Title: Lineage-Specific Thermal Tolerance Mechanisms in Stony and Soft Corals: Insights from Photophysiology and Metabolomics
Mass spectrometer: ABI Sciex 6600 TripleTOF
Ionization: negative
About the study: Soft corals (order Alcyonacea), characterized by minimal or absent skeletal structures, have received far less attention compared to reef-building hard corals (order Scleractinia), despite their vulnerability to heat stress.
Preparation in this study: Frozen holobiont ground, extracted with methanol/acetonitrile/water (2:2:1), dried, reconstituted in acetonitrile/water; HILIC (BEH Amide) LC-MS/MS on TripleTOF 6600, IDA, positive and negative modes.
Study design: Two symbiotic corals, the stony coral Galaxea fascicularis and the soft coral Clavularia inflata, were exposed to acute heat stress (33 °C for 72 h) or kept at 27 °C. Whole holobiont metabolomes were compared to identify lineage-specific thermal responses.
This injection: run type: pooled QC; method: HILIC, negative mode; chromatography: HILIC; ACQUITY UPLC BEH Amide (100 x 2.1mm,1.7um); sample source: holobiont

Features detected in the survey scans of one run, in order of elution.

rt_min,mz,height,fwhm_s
6.00,628.477,2.4e4,6
6.00,681.453,2.3e4,6
6.00,898.447,1.9e4,6
6.00,1003.905,1.9e4,6
6.00,673.029,1.7e4,6
6.00,1085.908,1.5e4,4
6.00,640.453,1.3e4,5
6.00,734.438,1.3e4,7
6.00,701.449,1.2e4,4
6.00,970.930,1.1e4,5
6.00,1115.434,1.1e4,4
6.00,992.419,1.1e4,5
6.00,1143.948,1.0e4,4
6.00,1052.926,9.6e3,4
6.00,1033.423,8.9e3,4
6.00,429.021,8.2e3,8
6.00,365.030,8.0e3,12
6.00,1024.994,7.7e3,4
6.00,537.011,7.6e3,4
6.00,566.039,6.7e3,4
6.00,1064.909,6.2e3,4
6.00,922.404,6.1e3,6
6.00,1076.895,5.9e3,5
6.00,484.037,5.7e3,6
6.00,828.422,5.6e3,6
6.00,1139.389,5.5e3,5
6.00,717.993,5.4e3,3
6.01,979.943,4.3e4,4
6.01,873.981,4.2e4,3
6.01,741.955,4.1e4,6
6.01,804.462,3.9e4,4
6.01,1125.050,3.8e4,3
6.01,669.474,2.9e4,5
6.01,914.981,2.8e4,4
6.01,1061.947,2.6e4,2
6.01,1138.892,2.5e4,6
6.01,845.460,2.5e4,4
6.01,770.971,2.4e4,4
6.01,792.478,2.0e4,4
6.01,886.465,2.0e4,4
6.01,951.425,1.9e4,4
6.01,939.443,1.9e4,4
6.01,689.471,1.8e4,5
6.01,1044.909,1.8e4,5
6.01,996.979,1.8e4,3
6.01,775.441,1.7e4,6
6.01,1037.984,1.5e4,2
6.01,1154.919,1.5e4,6
6.01,1167.913,1.2e4,4
6.01,1021.449,1.2e4,4
6.01,915.483,1.2e4,4
6.01,864.955,1.2e4,5
6.01,1062.450,1.1e4,4
6.01,648.471,1.1e4,7
6.01,847.914,1.1e4,8
6.01,1074.428,1.0e4,5
6.01,1156.428,1.0e4,3
6.01,682.955,1.0e4,9
6.01,1050.465,9.6e3,3
6.01,783.458,9.5e3,4
6.01,997.488,8.7e3,2
6.01,1127.412,8.6e3,4
6.01,385.796,8.6e3,5
6.01,1004.402,8.6e3,6
6.01,821.500,8.5e3,3
6.01,1011.932,7.9e3,5
6.01,1197.428,7.8e3,2
6.01,1168.410,7.7e3,4
6.01,553.988,7.3e3,7
6.01,291.006,7.2e3,6
6.01,402.033,6.6e3,6
6.01,549.277,6.5e3,4
6.01,824.455,6.4e3,5
6.01,900.899,6.1e3,4
6.01,672.004,5.0e3,7
6.01,1079.488,4.6e3,2
6.01,654.905,4.5e3,6
6.01,732.983,4.3e3,6
6.01,1023.897,4.2e3,6
6.01,127.001,3.6e3,9
6.01,327.999,3.6e3,11
6.02,991.926,3.7e4,6
6.02,710.477,3.3e4,4
6.02,729.972,3.2e4,5
6.02,722.456,3.1e4,5
6.02,1073.927,3.1e4,6
6.02,763.458,3.1e4,5
6.02,857.441,2.4e4,4
6.02,955.979,2.3e4,4
6.02,927.464,2.2e4,4
6.02,1155.925,2.1e4,4
6.02,1130.957,1.9e4,6
6.02,833.479,1.7e4,4
6.02,673.023,1.7e4,4
6.02,962.902,1.6e4,7
6.02,980.443,1.5e4,3
6.02,739.499,1.3e4,2
6.02,1078.988,1.2e4,2
6.02,1009.466,1.2e4,3
6.02,917.937,1.2e4,5
6.02,304.058,1.2e4,6
6.02,958.930,1.1e4,5
6.02,730.474,9.8e3,2
6.02,929.931,9.8e3,5
6.02,1097.886,9.8e3,6
6.02,693.438,9.8e3,6
6.02,1162.852,9.3e3,6
6.02,956.490,9.1e3,4
6.02,1184.950,8.5e3,4
6.02,742.453,8.3e3,7
6.02,982.907,8.2e3,7
6.02,1103.447,8.1e3,3
6.02,795.433,8.0e3,2
6.02,1045.410,7.5e3,5
6.02,373.009,6.9e3,6
6.02,701.014,6.9e3,3
6.02,676.986,6.6e3,4
6.02,836.438,5.1e3,7
6.02,734.936,5.1e3,7
6.03,876.937,2.7e4,6
6.03,140.575,1.7e4,8
6.03,545.971,1.6e4,7
6.03,587.468,1.1e4,2
6.03,1015.881,1.1e4,7
6.03,816.943,1.1e4,6
6.03,828.919,9.4e3,7
6.03,1139.878,9.1e3,2
6.03,870.925,8.3e3,6
6.03,222.317,7.2e3,6
6.03,1086.895,7.0e3,5
6.03,455.011,5.6e3,5
6.03,754.439,5.5e3,7
6.03,631.016,5.3e3,4
6.03,560.973,4.0e3,7
6.03,761.970,2.7e3,2
6.04,599.455,7.1e3,7
6.04,534.985,6.6e3,11
6.04,504.973,4.2e3,3
6.05,932.872,1.0e4,4
6.05,536.944,5.3e3,2
6.05,568.974,3.9e3,2
6.06,540.910,3.3e4,3
6.06,728.876,2.4e4,2
6.06,662.906,2.3e4,2
6.06,646.874,2.2e4,2
6.06,227.064,2.1e4,6
6.06,686.866,1.1e4,2
6.06,850.868,9.2e3,5
6.06,916.838,7.6e3,2
6.06,834.842,6.9e3,2
6.06,623.916,6.4e3,2
6.06,792.829,5.2e3,2
6.06,495.054,4.7e3,3
6.06,661.037,3.4e3,2
6.06,405.022,2.8e3,4
6.06,309.065,2.8e3,5
6.06,486.970,2.5e3,4
6.07,474.938,4.1e4,3
6.07,458.908,2.9e4,3
6.07,564.871,2.0e4,2
6.07,580.904,1.9e4,3
6.07,164.978,1.9e4,5
6.07,604.864,1.2e4,2
6.07,752.839,8.6e3,2
6.07,670.835,7.8e3,3
6.07,413.050,6.7e3,4
6.07,776.799,5.8e3,2
6.07,249.045,5.8e3,4
6.07,470.993,5.0e3,2
6.07,898.793,3.6e3,2
6.07,601.015,3.5e3,2
6.07,940.804,3.3e3,2
6.07,453.046,2.7e3,3
6.07,284.029,2.4e3,4
6.08,310.934,3.8e4,4
6.08,376.905,3.2e4,4
6.08,416.897,1.9e4,4
6.08,482.868,1.9e4,3
6.08,498.900,1.7e4,3
6.08,612.794,1.6e4,3
6.08,506.830,1.4e4,2
6.08,440.859,1.4e4,3
6.08,522.861,1.1e4,4
6.08,824.722,1.0e4,2
6.08,588.833,9.7e3,4
6.08,546.824,9.0e3,3
6.08,628.825,6.7e3,3
6.08,331.049,6.5e3,6
6.08,718.757,6.1e3,2
6.08,930.689,5.1e3,2
6.08,840.751,4.4e3,2
6.08,652.791,3.5e3,3
6.08,946.714,3.3e3,2
6.08,1094.691,3.0e3,2
6.08,395.001,2.9e3,4
6.08,323.019,2.8e3,4
6.08,758.752,2.5e3,2
6.09,294.903,3.5e4,4
6.09,228.931,3.2e4,4
6.09,400.866,2.7e4,4
